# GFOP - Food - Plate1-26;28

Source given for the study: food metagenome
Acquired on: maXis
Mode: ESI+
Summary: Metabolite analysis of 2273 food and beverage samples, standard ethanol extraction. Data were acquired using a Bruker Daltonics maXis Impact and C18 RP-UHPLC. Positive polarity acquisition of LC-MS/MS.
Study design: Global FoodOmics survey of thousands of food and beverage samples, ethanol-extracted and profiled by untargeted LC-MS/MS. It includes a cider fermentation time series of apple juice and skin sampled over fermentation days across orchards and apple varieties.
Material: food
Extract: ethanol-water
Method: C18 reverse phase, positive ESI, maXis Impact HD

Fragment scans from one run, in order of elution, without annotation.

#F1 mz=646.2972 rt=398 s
(334.141 100);
(338.174 23);
(337.105 23);
(335.145 22);
(336.151 3);
(338.105 3);
(286.146 3);
(352.147 3);
(312.157 3);
(112.074 3)

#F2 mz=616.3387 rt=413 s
(286.143 100);
(201.054 37);
(287.146 22);
(571.279 21);
(572.284 7);
(112.075 6);
(303.206 6);
(202.057 5);
(540.008 5);
(486.193 4)

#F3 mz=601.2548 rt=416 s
(339.289 100);
(201.054 57);
(149.023 32);
(286.145 31);
(112.076 29);
(403.082 28);
(516.164 25);
(340.295 23);
(287.146 18);
(272.128 15)

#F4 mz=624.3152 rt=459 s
(622.029 100);
(227.070 14);
(312.159 13);
(540.006 9);
(112.075 6);
(477.991 4);
(558.017 3);
(260.127 3);
(313.162 2);
(169.065 2)

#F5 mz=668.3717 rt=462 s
(346.272 100);
(312.158 50);
(622.028 44);
(227.070 44);
(286.145 22);
(347.275 22);
(623.309 16);
(112.076 13);
(313.167 13);
(538.227 10)

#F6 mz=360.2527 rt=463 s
(358.368 100);
(172.081 19);
(340.356 14);
(135.045 9);
(341.361 7);
(88.074 6);
(181.068 5);
(229.109 5);
(169.064 5);
(348.105 5)

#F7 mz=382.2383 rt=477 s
(135.044 100);
(382.238 86);
(131.050 17);
(98.059 12);
(161.061 10);
(187.074 7);
(136.045 6);
(311.165 6);
(175.077 6);
(84.082 6)

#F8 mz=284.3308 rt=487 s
(284.332 100);
(201.054 72);
(135.043 31);
(171.044 22);
(143.050 14);
(115.055 11);
(282.278 6);
(149.011 5)

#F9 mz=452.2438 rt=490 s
(149.023 100);
(112.077 18);
(150.026 13);
(311.168 12);
(85.029 11);
(135.043 10);
(339.152 8);
(253.084 8);
(265.084 7);
(189.124 7)

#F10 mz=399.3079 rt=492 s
(399.308 100);
(175.015 16);
(231.078 8);
(298.279 3);
(193.028 2);
(249.089 2);
(232.078 1)

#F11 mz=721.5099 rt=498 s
(721.508 100);
(184.071 3)

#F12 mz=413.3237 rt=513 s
(413.324 100);
(135.043 11);
(339.197 2);
(339.214 2);
(411.274 2);
(410.270 2);
(161.059 1);
(136.047 1);
(131.048 1);
(149.060 1)

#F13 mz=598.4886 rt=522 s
(169.194 100);
(301.275 79);
(117.094 68);
(286.140 57)

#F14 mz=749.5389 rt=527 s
(749.538 100);
(184.073 15);
(746.606 1);
(747.604 1);
(185.075 1)

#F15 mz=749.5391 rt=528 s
(749.539 100);
(184.073 20);
(746.611 2);
(747.615 2);
(185.076 1);
(578.525 1);
(124.999 1)

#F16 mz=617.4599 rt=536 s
(617.460 100);
(540.007 18);
(558.016 8);
(477.989 8);
(475.995 4);
(455.990 4);
(393.971 4);
(415.972 2);
(413.981 2);
(351.958 2)

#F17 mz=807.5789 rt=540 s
(807.583 100);
(184.072 14);
(146.980 10);
(751.524 9);
(627.535 7);
(605.549 5);
(752.527 2);
(628.539 1);
(606.558 1);
(86.095 1)

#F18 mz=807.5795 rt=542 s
(807.580 100);
(184.073 57);
(146.981 56);
(751.529 34);
(627.531 29);
(605.551 18);
(752.525 11);
(628.535 11);
(606.558 9);
(185.073 6)

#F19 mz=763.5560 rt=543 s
(763.555 100);
(184.073 82);
(185.077 4);
(760.618 3);
(761.621 2);
(124.999 1);
(591.537 1)

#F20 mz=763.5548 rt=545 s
(184.073 100);
(763.557 27);
(185.077 9);
(760.615 3);
(124.998 2);
(761.619 2);
(186.079 1)

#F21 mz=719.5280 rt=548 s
(719.529 100);
(184.072 7);
(716.432 1);
(337.278 1);
(717.467 1)

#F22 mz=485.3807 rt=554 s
(485.381 100);
(286.145 9);
(333.184 4);
(201.054 4)

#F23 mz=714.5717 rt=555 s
(711.531 100);
(89.061 67);
(177.113 64);
(197.224 63);
(337.277 60);
(133.084 57);
(241.250 51);
(714.577 51);
(712.419 48);
(712.537 46)

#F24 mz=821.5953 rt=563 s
(821.595 100);
(184.072 58);
(185.076 4);
(177.057 2);
(683.597 2);
(186.074 1);
(819.030 1);
(818.513 1);
(125.001 1);
(138.052 1)

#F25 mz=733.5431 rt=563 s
(733.544 100);
(184.073 20);
(591.575 7);
(339.288 4);
(185.076 3);
(133.088 2);
(592.574 2);
(731.502 2);
(340.295 2);
(113.129 1)

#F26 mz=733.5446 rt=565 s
(733.544 100);
(184.072 31);
(339.287 7);
(591.572 4);
(592.575 4);
(185.078 3);
(307.299 3);
(730.493 2);
(731.526 2)

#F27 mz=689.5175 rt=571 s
(689.518 100);
(686.448 2);
(686.954 1);
(687.456 1);
(227.131 1);
(89.061 1);
(184.073 1)

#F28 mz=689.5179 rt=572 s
(689.517 100);
(358.307 10);
(505.347 3);
(227.126 3);
(483.372 2);
(437.216 2);
(687.490 2);
(133.085 1);
(687.422 1);
(686.443 1)

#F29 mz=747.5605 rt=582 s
(747.559 100);
(184.073 84);
(744.577 6);
(185.078 4);
(603.541 4);
(745.571 3);
(605.543 3);
(186.080 3);
(744.480 2);
(125.001 2)

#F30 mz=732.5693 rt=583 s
(729.492 100);
(729.990 75);
(184.072 52);
(728.995 42);
(339.289 41);
(730.503 30);
(591.572 17);
(337.279 15);
(392.295 10);
(730.998 9)

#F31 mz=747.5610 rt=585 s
(184.073 100);
(747.560 90);
(413.266 12);
(185.074 9);
(605.551 4);
(604.543 3);
(603.534 3);
(339.287 3);
(745.491 3);
(744.496 3)

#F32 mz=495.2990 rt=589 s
(495.300 100);
(184.072 5);
(493.389 4)

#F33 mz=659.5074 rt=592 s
(659.507 100);
(657.432 14);
(184.071 1);
(655.951 1)

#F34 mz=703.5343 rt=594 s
(703.533 100);
(184.073 5);
(522.487 3);
(699.984 2);
(523.491 1);
(700.464 1);
(425.193 1);
(701.513 1);
(701.471 1);
(264.270 1)

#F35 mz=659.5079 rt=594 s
(659.508 100);
(657.433 32);
(656.449 2)

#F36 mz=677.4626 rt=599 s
(677.462 100);
(184.073 35);
(421.225 10);
(674.436 7);
(489.363 5);
(505.346 5);
(674.502 4);
(340.360 3);
(195.095 3);
(185.077 3)

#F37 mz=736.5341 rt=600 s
(736.533 100);
(184.072 9);
(733.536 3);
(592.571 2);
(124.085 2);
(185.073 2)

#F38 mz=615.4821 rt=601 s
(615.481 100);
(613.465 3);
(613.398 2);
(487.332 2);
(612.424 2)

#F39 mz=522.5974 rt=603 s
(522.598 100);
(184.072 24);
(177.052 5);
(270.314 3)

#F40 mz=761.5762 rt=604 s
(184.073 100);
(761.576 40);
(185.077 5);
(758.607 3);
(759.011 2);
(758.508 1);
(86.098 1);
(759.506 1);
(125.000 1);
(759.600 1)

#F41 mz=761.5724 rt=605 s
(184.073 100);
(761.576 34);
(185.075 6);
(758.605 2);
(186.077 2);
(759.602 2);
(759.566 1);
(759.018 1)

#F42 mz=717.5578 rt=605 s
(536.504 100);
(537.507 41);
(554.514 35);
(717.548 32);
(282.279 19);
(555.519 15);
(272.258 9);
(538.511 8);
(264.268 8);
(518.495 6)

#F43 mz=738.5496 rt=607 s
(738.548 100);
(597.491 13);
(184.073 11);
(598.493 6);
(735.486 2);
(737.000 2);
(599.494 1);
(736.502 1);
(736.461 1);
(260.239 1)

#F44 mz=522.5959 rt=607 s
(522.597 100);
(184.073 18);
(270.307 2)

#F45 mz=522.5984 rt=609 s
(522.597 100);
(184.072 18);
(381.324 6);
(185.072 3)

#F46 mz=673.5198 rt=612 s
(673.523 100);
(671.477 10);
(670.473 7);
(184.074 6);
(670.956 5)

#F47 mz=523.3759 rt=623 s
(523.375 100);
(184.073 41);
(217.122 37);
(135.079 24);
(273.184 23);
(95.049 15);
(213.162 11);
(175.112 10);
(295.164 10);
(157.098 7)

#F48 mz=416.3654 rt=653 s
(151.075 100);
(416.369 32);
(191.108 20);
(150.068 18);
(152.079 18);
(177.091 8);
(205.120 5)

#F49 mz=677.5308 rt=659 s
(677.534 100);
(339.251 6);
(675.492 5);
(339.289 5);
(340.288 4);
(507.384 4);
(340.245 4)

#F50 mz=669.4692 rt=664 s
(669.470 100);
(667.404 10);
(629.379 5);
(387.224 4)

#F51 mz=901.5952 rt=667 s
(901.595 100);
(649.408 9);
(533.330 8);
(476.294 6);
(175.130 6);
(200.124 5);
(417.247 5);
(475.284 5);
(203.128 5);
(707.434 5)

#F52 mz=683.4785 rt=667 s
(683.477 100);
(680.459 5);
(681.471 4)

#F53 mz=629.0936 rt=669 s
(629.092 100);
(627.497 10);
(583.399 5);
(389.253 5);
(447.283 5)

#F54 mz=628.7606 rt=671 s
(628.758 100);
(313.275 6);
(621.423 6);
(375.258 5);
(447.296 5);
(409.260 5)

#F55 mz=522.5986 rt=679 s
(522.600 100);
(506.527 14);
(184.072 6);
(270.320 5)

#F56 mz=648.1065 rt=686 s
(648.104 100);
(409.264 7);
(380.244 6);
(447.289 6);
(438.289 4);
(389.250 4);
(337.108 3)

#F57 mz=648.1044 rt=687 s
(648.105 100);
(475.290 4);
(337.103 3);
(447.290 3);
(496.334 3);
(81.032 2);
(175.133 2);
(505.341 2);
(583.399 2);
(401.258 2)

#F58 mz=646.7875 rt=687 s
(643.430 100);
(157.106 66);
(644.114 60);
(643.763 45);
(644.443 44);
(496.329 38);
(525.361 31);
(496.841 29)

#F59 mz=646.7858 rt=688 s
(643.768 100);
(643.431 71);
(644.104 52);
(621.423 36);
(644.454 21);
(644.776 20);
(632.091 19);
(157.122 19);
(505.334 18);
(525.857 17)

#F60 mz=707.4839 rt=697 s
(639.494 100);
(640.499 49);
(707.473 18);
(641.501 7);
(639.397 3);
(90.972 3);
(705.793 3);
(337.269 3)
